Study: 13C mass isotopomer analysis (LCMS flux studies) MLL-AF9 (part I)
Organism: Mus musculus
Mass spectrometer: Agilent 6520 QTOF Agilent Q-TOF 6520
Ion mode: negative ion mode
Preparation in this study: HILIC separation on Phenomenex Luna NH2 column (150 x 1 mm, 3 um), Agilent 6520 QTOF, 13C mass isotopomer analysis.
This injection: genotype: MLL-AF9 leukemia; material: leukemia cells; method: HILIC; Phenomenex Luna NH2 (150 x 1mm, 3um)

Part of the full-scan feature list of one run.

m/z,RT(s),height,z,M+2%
508.339,142,4.1e4,1,15
466.328,142,3.8e4,-,-
542.342,142,3.3e4,1,-
1011.655,142,8.6e3,1,51
1039.681,142,7.0e3,1,42
680.448,142,6.2e3,1,-
516.321,143,1.1e5,1,37
544.348,144,2.9e4,-,-
568.393,144,2.2e4,1,-
332.058,144,8.3e3,-,-
546.349,145,1.0e4,1,-
782.509,145,9.1e3,-,-
656.405,145,7.4e3,1,-
494.359,145,6.7e3,1,-
277.058,146,1.5e4,1,36
390.169,146,1.1e4,1,-
590.362,147,6.8e3,1,33
473.281,148,1.0e4,1,-
421.225,149,1.2e5,1,7
653.300,149,7.5e3,1,-
808.528,149,7.5e3,1,-
111.019,150,9.9e3,1,-
421.304,151,3.5e4,1,33
321.209,151,8.8e3,1,-
337.204,151,7.7e3,-,-
381.234,151,6.7e3,-,-
307.193,152,9.5e3,1,-
445.351,153,1.8e4,1,7
865.502,154,1.2e5,1,25
528.272,154,3.5e4,1,-
293.178,154,3.4e4,1,-
504.271,155,1.7e4,1,-
770.479,155,8.7e3,1,50
309.173,155,8.6e3,1,-
353.205,155,8.5e3,1,-
465.302,156,5.6e4,1,10
506.287,156,1.2e4,1,-
279.162,156,8.0e3,-,-
248.971,157,5.0e4,-,-
339.198,158,1.2e5,1,6
265.146,158,5.6e4,1,7
841.501,158,1.9e4,1,-
325.183,160,2.0e5,1,7
791.486,160,4.9e4,1,-
843.516,161,1.4e4,1,-
817.502,162,6.6e4,1,-
429.079,162,2.3e4,1,11
183.010,162,1.5e4,1,6
569.252,162,6.5e3,1,-
810.537,163,9.0e3,1,46
710.454,163,7.0e3,1,48
311.167,164,2.1e5,1,6
767.486,164,7.2e3,1,-
555.237,165,1.1e4,1,16
524.277,165,8.4e3,1,-
500.276,166,4.3e4,1,15
279.038,167,7.6e4,1,37
297.152,167,7.1e4,1,7
460.282,167,1.4e4,1,-
488.313,167,7.6e3,1,-
462.297,168,8.8e4,1,-
243.061,168,3.1e4,-,-
717.469,168,2.0e4,1,-
869.529,168,6.9e3,1,22
476.277,169,2.9e4,1,-
743.486,169,2.5e4,1,-
478.292,170,7.9e4,1,-
494.243,170,9.4e3,1,47
436.282,171,3.3e5,1,-
793.502,171,5.0e4,1,-
769.501,171,3.4e4,1,-
196.037,171,6.8e3,-,-
917.599,173,1.4e4,1,24
480.308,174,4.6e5,1,6
452.277,174,1.6e5,1,5
464.313,174,1.3e5,1,-
450.276,174,1.2e4,-,-
961.626,174,9.8e3,1,21
933.594,174,8.3e3,1,19
819.518,175,1.5e5,1,17
538.266,176,1.5e4,1,40
438.296,177,5.0e4,1,8
760.514,177,6.4e3,-,-
327.234,178,1.7e4,1,-
805.986,178,1.5e4,-,-
329.254,180,8.9e3,1,-
795.516,181,2.4e4,1,-
466.327,181,2.4e4,1,-
325.278,181,6.8e3,1,-
303.231,183,5.3e4,1,-
307.263,183,2.1e4,1,-
207.137,183,1.1e4,1,-
299.257,183,1.0e4,1,-
736.474,183,8.9e3,-,-
719.485,184,2.4e4,1,-
305.246,184,9.5e3,1,-
399.307,184,9.1e3,1,-
363.325,185,2.2e4,1,-
309.278,185,1.2e4,1,-
281.247,186,2.0e5,1,-
311.294,186,1.7e4,-,-
379.250,186,1.4e4,1,13
283.263,187,1.2e6,1,2
745.501,187,8.1e4,1,-
279.232,187,6.1e4,1,-
373.294,188,4.5e4,1,6
269.247,188,1.9e4,1,-
495.347,188,7.8e3,-,-
467.321,189,8.8e3,1,-
492.343,189,6.5e3,-,-
255.232,190,8.1e5,1,2
771.517,192,6.8e4,1,-
797.532,192,1.5e4,1,-
253.216,193,4.0e4,1,-
241.216,193,2.1e4,1,-
239.128,193,8.1e3,1,-
351.219,194,1.0e4,-,-
401.321,194,8.0e3,1,-
365.341,196,2.9e4,1,7
555.272,196,8.5e3,1,23
511.302,198,1.6e4,1,13
227.200,199,5.9e4,1,3
449.338,199,3.1e4,1,-
509.287,199,2.3e4,1,-
242.077,199,7.0e3,-,-
473.383,200,1.6e4,-,-
353.047,200,7.3e3,1,-
215.032,201,8.4e3,1,-
451.336,202,1.1e4,1,-
256.058,202,6.4e3,-,-
483.271,203,2.3e4,1,-
507.271,203,9.0e3,1,-
805.986,204,2.6e4,1,-
339.325,204,1.0e4,1,-
705.992,204,8.2e3,-,-
219.036,205,1.1e4,-,-
213.185,205,9.6e3,1,-
299.258,207,2.3e4,1,-
335.233,207,6.2e3,1,-
199.169,210,1.6e4,1,-
735.521,210,6.9e3,-,-
823.545,210,6.8e3,1,-
736.513,215,1.4e4,1,-
714.476,215,9.9e3,1,-
309.170,216,2.5e4,1,7
712.470,216,2.2e4,-,-
720.490,216,1.1e4,-,-
693.470,218,8.6e3,1,-
719.486,219,2.4e4,-,-
713.473,219,9.1e3,-,-
217.038,220,3.1e4,-,-
293.175,220,2.2e4,1,-
747.517,221,4.1e4,1,15
721.499,222,1.1e4,-,-
738.486,223,4.1e4,1,44
762.527,223,2.2e4,1,-
805.985,223,1.4e4,1,-
773.533,225,7.5e4,1,14
130.086,226,2.1e5,1,1
741.488,227,6.6e3,-,-
788.539,230,1.7e4,1,-
764.503,231,3.7e4,1,42
171.137,232,7.6e3,-,-
814.525,233,6.4e3,1,-
367.356,239,1.0e4,1,-
157.122,241,3.3e4,1,-
209.093,241,6.9e3,1,-
790.519,242,7.9e3,-,-
805.987,243,2.7e4,1,-
705.993,243,8.5e3,-,-
896.017,243,6.3e3,-,-
235.180,249,6.3e3,-,-
192.048,250,1.2e5,1,6
289.100,250,2.6e4,-,-
369.067,251,7.5e3,-,-
333.090,252,9.6e4,1,7
129.055,253,1.5e4,-,-
479.173,254,7.0e3,-,-
405.154,259,7.1e4,1,-
143.106,259,1.1e4,-,-
599.231,261,2.0e4,-,-
525.142,261,1.2e4,1,-
805.986,262,2.3e4,-,-
705.991,262,7.2e3,1,-
407.155,263,9.2e3,1,-
600.233,264,9.8e3,-,-
271.102,266,9.8e3,-,-
465.164,267,3.6e4,1,-
285.097,269,1.4e4,-,-
164.070,273,5.5e4,1,-
805.985,276,3.4e4,1,-
705.991,276,1.0e4,1,-
896.017,276,1.0e4,1,-
116.071,281,1.8e4,-,-
491.339,282,9.3e3,-,-
805.986,286,1.7e4,1,-
148.043,290,9.4e3,-,-
203.081,292,1.6e4,1,-
857.518,293,3.9e4,1,-
883.533,293,3.2e4,1,-
